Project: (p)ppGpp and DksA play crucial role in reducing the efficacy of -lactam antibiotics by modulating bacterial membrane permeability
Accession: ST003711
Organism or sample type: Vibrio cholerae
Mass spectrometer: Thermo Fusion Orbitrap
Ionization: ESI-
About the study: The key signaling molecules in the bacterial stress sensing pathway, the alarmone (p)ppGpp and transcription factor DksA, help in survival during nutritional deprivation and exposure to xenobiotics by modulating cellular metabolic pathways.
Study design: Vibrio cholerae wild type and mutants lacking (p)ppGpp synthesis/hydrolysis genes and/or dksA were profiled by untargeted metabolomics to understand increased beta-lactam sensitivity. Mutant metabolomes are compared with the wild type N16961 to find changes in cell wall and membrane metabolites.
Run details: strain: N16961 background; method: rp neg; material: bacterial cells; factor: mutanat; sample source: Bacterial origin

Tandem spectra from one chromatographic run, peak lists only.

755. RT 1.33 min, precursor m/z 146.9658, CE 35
peak_mz;Rel. Int.
61.9881;999
129.0189;21

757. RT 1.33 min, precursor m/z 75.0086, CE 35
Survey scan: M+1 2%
peak_mz;Rel. Int.
52.2959;85
52.3375;103
52.5596;82
52.9294;97
58.6414;89
61.2069;86
75.0084;999

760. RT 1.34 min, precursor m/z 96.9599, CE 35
peak_mz;Rel. Int.
78.9588;999
79.9571;348
96.9598;721

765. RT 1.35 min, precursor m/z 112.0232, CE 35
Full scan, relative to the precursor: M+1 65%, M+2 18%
peak_mz;Rel. Int.
50.6416;747
52.7391;815
53.9460;756
58.3657;739
59.3933;999
64.1164;755
71.7650;796
72.6237;721
73.1117;711
80.8766;858
89.1708;798
101.4869;803
104.5232;776

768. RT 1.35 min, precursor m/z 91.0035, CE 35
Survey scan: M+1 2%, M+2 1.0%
peak_mz;Rel. Int.
58.1048;999
60.6850;913
71.4512;882
73.3139;965
74.1593;998

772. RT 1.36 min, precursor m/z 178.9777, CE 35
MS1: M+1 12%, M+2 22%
peak_mz;Rel. Int.
60.0723;94
63.0790;101
80.9866;93
90.9978;999
134.9878;918
178.9773;181

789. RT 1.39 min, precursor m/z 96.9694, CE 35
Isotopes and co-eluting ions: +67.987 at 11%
peak_mz;Rel. Int.
78.9588;999
79.9571;372

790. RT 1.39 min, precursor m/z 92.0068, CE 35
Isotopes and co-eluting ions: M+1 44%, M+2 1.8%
peak_mz;Rel. Int.
59.2861;941
63.3897;999
70.2393;941
70.2504;822
82.7036;886
83.1988;950

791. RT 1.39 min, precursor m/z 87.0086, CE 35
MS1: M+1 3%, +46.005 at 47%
peak_mz;Rel. Int.
54.0457;821
55.5024;678
58.6830;717
61.3445;999
67.2523;647
69.0549;639

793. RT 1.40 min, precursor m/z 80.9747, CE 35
peak_mz;Rel. Int.
53.6097;999
58.7188;911
61.4144;894
69.3626;962

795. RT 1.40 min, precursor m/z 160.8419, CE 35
peak_mz;Rel. Int.
58.7425;302
58.7647;323
59.6102;298
77.2065;291
83.3410;313
93.7927;311
99.8002;276
106.4501;367
111.1911;314
122.6729;331
133.1520;278
141.0045;328
160.8418;999

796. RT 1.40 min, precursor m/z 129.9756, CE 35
peak_mz;Rel. Int.
61.9881;999
95.0101;27
95.6177;26
98.6859;26
101.2625;26
123.2027;29
